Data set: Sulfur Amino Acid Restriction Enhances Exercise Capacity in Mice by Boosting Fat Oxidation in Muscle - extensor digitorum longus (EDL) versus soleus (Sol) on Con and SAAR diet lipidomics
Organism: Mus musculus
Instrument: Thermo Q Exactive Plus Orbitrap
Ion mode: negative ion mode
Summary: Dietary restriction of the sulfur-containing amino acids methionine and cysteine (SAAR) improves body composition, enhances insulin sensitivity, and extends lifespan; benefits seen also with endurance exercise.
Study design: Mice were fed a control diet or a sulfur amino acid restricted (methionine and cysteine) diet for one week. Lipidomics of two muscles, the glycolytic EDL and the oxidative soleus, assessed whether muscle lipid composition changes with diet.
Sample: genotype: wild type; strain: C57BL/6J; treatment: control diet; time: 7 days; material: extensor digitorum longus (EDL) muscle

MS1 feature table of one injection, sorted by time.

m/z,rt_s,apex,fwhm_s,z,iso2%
395.317,500,5.0e5,21,1,-
211.170,500,4.8e5,13,1,-
481.314,500,3.7e5,17,-,-
331.228,500,2.4e5,37,1,-
355.204,500,2.3e5,10,-,-
531.306,500,1.6e5,15,-,-
536.300,500,1.3e5,15,-,-
526.294,500,1.1e5,18,-,-
356.289,500,9.5e4,14,-,-
698.426,500,9.0e4,24,-,-
307.228,501,7.6e5,11,1,-
407.317,501,3.8e5,14,1,-
718.353,501,2.3e5,17,-,-
457.366,501,2.0e5,15,-,-
541.411,501,1.4e5,68,-,-
339.054,501,1.2e5,7,-,-
874.472,501,1.2e5,47,1,-
523.400,501,1.1e5,51,-,-
277.166,502,5.7e5,10,-,-
251.129,502,2.9e5,10,-,-
240.059,502,1.9e5,10,-,-
569.223,502,1.5e5,8,-,-
241.057,502,1.4e5,8,-,-
555.426,502,8.3e4,31,-,-
390.268,502,7.9e4,11,-,-
620.357,502,7.8e4,17,-,-
224.028,504,6.1e5,8,-,-
299.223,504,5.7e5,14,1,-
497.093,504,3.5e5,8,1,54
423.348,504,2.6e5,13,1,-
413.328,504,2.5e5,15,1,-
489.260,504,1.8e5,10,-,-
511.401,504,1.6e5,47,-,-
664.383,504,1.4e5,15,1,-
682.395,504,1.2e5,18,-,-
351.173,504,9.3e4,14,-,-
680.379,504,8.7e4,11,-,-
365.306,504,8.5e4,31,-,-
427.343,505,3.5e5,14,1,-
411.348,505,3.3e5,13,1,-
357.208,505,1.6e5,8,-,-
411.179,505,1.2e5,10,-,-
690.399,505,1.2e5,14,-,-
474.343,505,1.1e5,10,-,-
680.414,505,9.1e4,11,-,-
510.379,505,7.8e4,10,-,-
341.306,507,4.8e5,11,1,-
453.359,507,3.3e5,25,1,-
341.213,507,3.0e5,10,1,-
421.333,507,1.4e5,20,-,-
307.264,507,1.2e5,14,-,-
556.318,507,8.6e4,14,-,-
704.415,508,1.6e5,16,1,-
662.366,508,1.6e5,18,1,-
235.170,508,1.4e5,27,-,-
666.399,508,7.9e4,17,-,-
345.207,510,8.1e5,10,1,-
345.243,510,2.3e5,30,-,-
441.359,510,2.1e5,17,1,-
200.174,510,8.6e4,7,-,-
421.294,511,2.5e5,11,1,-
375.267,511,1.9e5,11,-,-
506.325,511,1.2e5,16,-,-
269.155,511,9.8e4,8,-,-
751.577,511,7.9e4,10,-,-
687.412,512,4.4e5,11,1,-
723.388,512,2.1e5,10,1,30
793.438,512,1.1e5,8,-,-
339.491,512,8.5e4,8,-,-
391.285,514,1.2e5,18,-,-
305.176,514,9.9e4,13,-,-
478.294,515,2.9e5,16,1,-
540.368,515,1.6e5,16,-,-
538.352,517,2.5e5,16,1,-
351.291,517,1.9e5,14,1,-
669.401,517,1.3e5,10,1,-
568.363,518,3.6e5,17,1,-
395.244,518,3.3e5,17,-,-
341.270,518,3.1e5,17,1,-
355.322,518,3.0e5,11,1,-
264.161,518,1.5e5,18,-,-
445.309,518,9.3e4,11,-,-
472.328,518,8.8e4,11,-,-
380.250,518,8.0e4,54,-,-
525.416,519,1.4e5,93,-,-
303.233,519,1.2e5,11,-,-
205.160,521,3.7e5,10,1,-
333.244,521,2.8e5,13,1,-
707.394,521,1.3e5,10,-,-
493.390,521,1.1e5,35,1,-
297.405,521,1.1e5,17,-,-
734.413,521,1.0e5,7,-,-
960.546,522,5.4e5,38,1,26
671.417,522,2.8e5,10,1,-
223.170,522,1.8e5,23,-,-
276.161,522,8.4e4,9,-,-
402.323,522,7.9e4,10,-,-
365.233,524,3.0e5,10,1,-
353.174,524,2.8e5,9,1,-
333.220,524,1.4e5,16,-,-
708.446,524,9.2e4,16,-,-
473.341,524,8.8e4,13,-,-
942.536,524,8.1e4,37,1,-
934.492,524,8.1e4,31,-,-
383.317,525,7.3e5,10,1,-
497.385,525,4.5e5,14,1,-
486.380,525,3.9e5,13,1,-
355.228,525,2.2e5,11,1,-
585.218,525,1.4e5,9,-,-
436.283,527,6.3e5,16,1,-
467.374,527,5.2e5,16,1,-
380.223,527,4.1e5,9,1,41
247.170,527,1.8e5,13,-,-
281.174,527,1.6e5,10,-,-
858.478,527,1.5e5,55,1,-
301.181,527,1.3e5,13,-,-
401.231,527,1.1e5,16,-,-
950.489,527,1.1e5,31,1,-
351.216,528,2.4e5,10,-,-
301.217,528,2.2e5,13,-,-
423.348,528,2.2e5,19,1,-
427.307,528,1.6e5,11,1,-
200.174,528,1.5e5,10,-,-
530.370,528,1.2e5,16,-,-
413.209,528,1.1e5,9,-,-
225.223,528,9.7e4,10,-,-
386.092,529,7.0e5,10,1,31
237.186,529,2.8e5,11,-,-
297.411,529,7.8e4,18,-,-
355.286,531,2.3e5,23,1,-
918.498,531,1.4e5,44,1,-
567.427,531,1.2e5,52,1,-
439.380,532,3.5e5,11,1,-
540.243,534,7.4e5,10,1,30
567.262,534,3.5e5,10,1,-
349.242,534,2.5e5,13,1,-
327.291,535,1.6e5,31,-,-
309.280,537,2.4e5,13,1,-
388.156,537,1.8e5,10,1,-
512.395,537,1.2e5,11,1,-
507.085,538,1.8e5,9,1,-
289.218,539,2.3e5,10,-,-
936.546,539,1.1e5,48,-,-
902.503,539,9.7e4,47,1,-
462.299,541,4.1e5,14,1,-
671.417,541,3.7e5,11,1,12
295.170,541,1.7e5,11,-,-
598.131,541,1.6e5,9,1,39
240.059,541,1.2e5,9,-,-
241.057,541,1.0e5,9,-,-
239.060,542,8.3e5,9,-,-
315.197,542,7.7e5,10,1,-
367.322,542,6.0e5,14,1,-
721.373,542,4.0e5,10,1,33
571.112,542,3.8e5,9,1,66
313.079,542,3.4e5,9,-,-
224.028,542,3.2e5,9,-,-
748.392,542,2.7e5,10,1,-
347.154,542,2.1e5,19,1,-
297.047,542,2.0e5,10,-,-
397.332,542,1.8e5,20,-,-
880.556,542,1.4e5,24,1,-
707.394,542,1.1e5,10,1,-
461.268,542,8.0e4,16,-,-
734.412,542,8.0e4,11,-,-
353.232,542,7.9e4,11,-,-
343.228,544,2.5e5,10,1,-
485.312,544,2.5e5,16,1,-
449.364,544,1.4e5,21,1,-
944.551,544,1.3e5,67,-,-
481.390,544,1.2e5,50,-,-
343.285,544,9.0e4,20,-,-
239.202,545,5.6e5,11,1,-
351.291,545,3.9e5,11,1,-
327.254,545,3.7e5,34,1,-
321.207,545,2.6e5,10,-,-
652.384,547,1.3e5,11,-,-
449.327,547,1.2e5,23,-,-
746.384,548,1.9e5,14,1,-
585.352,548,1.3e5,14,1,-
842.483,548,1.2e5,63,-,-
640.337,548,1.2e5,14,-,-
317.212,549,7.5e5,11,1,-
508.341,549,6.6e5,14,1,-
437.364,549,2.5e5,27,1,-
465.395,549,1.3e5,16,1,-
568.363,549,1.2e5,16,-,-
692.415,549,1.1e5,11,1,-
884.493,549,8.3e4,47,-,-
225.186,551,4.6e5,14,1,-
558.334,551,3.8e5,16,1,33
326.270,551,2.4e5,10,-,-
564.331,551,2.1e5,16,1,-
469.390,551,2.0e5,19,1,-
455.375,551,1.8e5,16,1,-
495.406,551,1.7e5,20,1,-
425.218,551,1.1e5,17,-,-
249.186,551,1.0e5,24,-,-
785.448,551,8.5e4,9,1,-
596.357,551,8.4e4,16,-,-
845.469,551,8.0e4,9,1,-
383.353,552,3.0e5,11,1,-
341.270,552,2.9e5,23,1,-
453.395,552,1.8e5,13,1,-
516.391,552,7.8e4,10,-,-
283.228,555,5.1e5,10,1,-
483.406,555,1.4e5,24,1,-
463.380,555,8.3e4,17,1,-
291.160,555,8.1e4,11,-,-
461.291,557,6.5e5,11,-,-
379.322,557,4.7e5,16,1,-
413.210,557,2.9e5,10,1,31
731.608,557,1.8e5,11,1,41
758.628,557,1.7e5,11,-,-
413.291,557,1.6e5,14,1,-
437.247,557,8.4e4,10,-,-
325.275,558,6.0e5,42,1,-
358.297,558,5.2e5,10,1,-
309.186,558,4.2e5,10,1,-
379.189,558,4.1e5,10,1,-
437.291,558,3.5e5,10,1,-
755.653,558,1.4e5,11,1,-
219.175,559,2.0e5,14,1,-
437.269,559,1.4e5,17,1,-
562.313,559,1.1e5,14,-,-
778.596,561,8.0e5,16,1,14
463.341,561,1.6e5,11,1,-
608.394,561,1.4e5,14,1,-
875.583,561,1.1e5,14,1,-
912.560,561,9.9e4,23,-,-
669.401,561,8.2e4,10,-,-
751.577,562,8.4e5,16,1,38
461.312,562,2.6e5,14,1,-
417.314,562,2.6e5,11,1,29
384.112,562,9.3e4,9,-,-
367.297,564,1.4e5,9,-,-
263.202,564,1.4e5,17,-,-
427.354,564,1.1e5,10,-,-
606.342,564,9.2e4,11,-,-
906.568,564,8.4e4,37,1,-
449.254,565,2.5e5,7,1,-
433.317,565,1.4e5,8,-,-
670.407,565,1.2e5,10,-,-
807.452,565,1.1e5,10,-,-
395.244,566,4.4e5,14,1,-
369.301,566,1.9e5,31,-,-
449.192,566,1.5e5,7,-,-
239.144,566,9.9e4,10,-,-
910.545,566,9.5e4,30,-,-
928.555,568,8.2e5,30,1,-
237.165,568,6.5e5,11,1,-
273.186,568,4.4e5,11,1,-
239.180,568,3.9e5,11,1,-
251.202,568,2.5e5,13,-,-
701.427,568,2.4e5,10,1,-
425.327,568,1.4e5,16,-,-
253.160,568,1.4e5,8,-,-
487.356,568,1.3e5,13,-,-
630.377,568,1.2e5,11,-,-
689.381,568,1.1e5,6,-,-
203.144,568,1.0e5,7,-,-
535.437,568,9.1e4,44,-,-
598.433,568,8.3e4,10,-,-
593.479,568,8.1e4,13,-,-
695.311,569,5.3e5,8,1,-
220.147,569,4.3e5,13,-,-
737.404,569,3.4e5,11,1,39
318.216,569,2.5e5,17,-,-
715.442,569,2.1e5,13,-,-
464.211,569,1.6e5,14,-,-
501.286,569,1.3e5,7,-,-
769.415,569,1.1e5,8,-,-
423.221,569,1.1e5,7,-,-
257.155,569,1.0e5,8,-,-
732.445,569,9.6e4,10,-,-
215.129,569,9.5e4,18,-,-
935.499,571,5.1e5,7,1,-
397.369,571,3.5e5,8,1,-
764.423,571,3.1e5,11,1,-
464.286,571,2.1e5,17,-,-
785.399,571,2.1e5,8,-,-
514.374,571,1.9e5,10,-,-
339.254,571,1.8e5,13,-,-
823.439,571,1.6e5,8,-,-
393.337,571,1.6e5,13,-,-
597.452,571,1.6e5,6,-,-
976.550,571,1.4e5,11,-,-
975.547,571,1.4e5,17,-,-
521.327,571,1.4e5,7,-,-
979.845,571,1.3e5,7,-,-
411.215,571,1.3e5,11,-,-
703.395,572,6.9e5,10,1,-
300.040,572,6.8e5,6,3,-
393.204,572,6.4e5,10,1,-
437.236,572,6.3e5,10,1,-
528.181,572,6.3e5,10,1,-
462.040,572,5.8e5,10,1,29
509.420,572,5.5e5,17,-,-
999.812,572,5.0e5,10,-,-
724.275,572,4.1e5,8,1,51
435.177,572,3.7e5,8,-,-
826.487,572,3.5e5,30,1,17
847.484,572,3.4e5,7,1,-
285.243,572,2.9e5,10,-,-
236.105,572,2.5e5,34,-,-
679.351,572,2.4e5,8,-,-
675.390,572,2.4e5,7,1,-
479.283,572,2.3e5,11,-,-
937.566,572,2.3e5,6,-,-
439.196,572,2.2e5,10,-,-
637.366,572,2.2e5,7,-,-
475.081,572,1.9e5,8,-,-
360.267,572,1.9e5,6,-,-
433.330,572,1.9e5,11,-,-
313.275,572,1.8e5,14,-,-
705.495,572,1.8e5,8,-,-
955.582,572,1.7e5,6,-,-
284.177,572,1.6e5,6,-,-
471.082,572,1.6e5,10,-,-
780.623,572,1.6e5,8,-,-
473.166,572,1.6e5,6,-,-
375.291,572,1.6e5,11,-,-
476.082,572,1.6e5,6,-,-
473.081,572,1.5e5,7,-,-
671.414,572,1.4e5,14,-,-
439.163,572,1.4e5,11,-,-
298.705,572,1.3e5,7,-,-
698.286,572,1.3e5,8,-,-
273.134,572,1.2e5,13,-,-
407.189,572,7.8e4,14,-,-
624.500,573,8.3e5,7,1,-
463.208,573,6.5e5,13,-,-
727.515,573,5.7e5,10,1,-
460.043,573,5.2e5,10,1,-
611.411,573,4.4e5,8,1,-
377.214,573,3.6e5,8,-,-
477.082,573,2.6e5,10,-,-
341.197,573,2.4e5,10,-,-
294.179,573,2.3e5,34,-,-
572.417,573,2.1e5,15,-,-
515.387,573,2.0e5,13,1,-
431.329,573,2.0e5,8,-,-
779.622,573,1.7e5,7,-,-
399.127,573,1.6e5,6,-,-
551.431,573,1.6e5,7,-,-
977.562,573,1.5e5,13,-,-
359.259,573,1.5e5,7,-,-
905.559,573,1.5e5,24,-,-
545.210,573,1.5e5,11,-,-
641.318,573,1.4e5,6,-,-
463.306,573,1.4e5,10,-,-
497.421,573,1.3e5,18,-,-
528.218,573,1.3e5,6,-,-
677.984,573,1.3e5,14,-,-
369.160,573,1.2e5,6,-,-
323.220,573,1.2e5,10,-,-
299.696,573,9.5e4,7,-,-
463.283,575,6.9e5,14,-,-
384.311,575,5.6e5,8,-,-
490.302,575,5.5e5,13,1,-
886.508,575,3.4e5,42,-,-
681.401,575,3.0e5,10,1,-
465.395,575,2.4e5,20,-,-
465.279,575,2.4e5,13,-,-
641.406,575,2.1e5,7,-,-
474.082,575,2.0e5,11,-,-
540.434,575,1.7e5,14,-,-
397.178,575,1.5e5,10,-,-
481.243,575,1.5e5,7,-,-
553.447,575,1.3e5,28,-,-
479.084,575,1.3e5,8,-,-
565.447,575,1.2e5,14,-,-
401.217,575,1.2e5,6,-,-
641.479,575,1.0e5,8,-,-
389.291,576,5.4e5,17,1,-
353.306,576,2.8e5,15,-,-
519.312,576,1.5e5,6,-,-
363.290,576,1.1e5,45,-,-
623.489,576,1.0e5,15,-,-
488.359,576,1.0e5,6,-,-
918.497,576,9.9e4,10,-,-
259.119,576,8.5e4,36,-,-
904.555,578,2.6e5,34,-,-
596.393,578,2.5e5,14,1,-
510.424,578,2.5e5,13,-,-
957.598,578,1.7e5,6,-,-
542.406,578,1.5e5,18,-,-
265.217,578,1.2e5,25,-,-
595.458,578,1.1e5,20,-,-
799.414,578,9.8e4,8,-,-
257.103,578,8.9e4,31,-,-
831.489,578,8.6e4,11,-,-
447.346,578,8.4e4,7,-,-
741.531,579,4.9e5,8,1,-
239.202,579,4.5e5,18,-,-
539.431,579,4.0e5,14,-,-
971.612,579,2.9e5,7,1,-
638.515,579,2.7e5,7,1,-
647.408,579,2.7e5,6,-,-
717.411,579,2.6e5,7,-,-
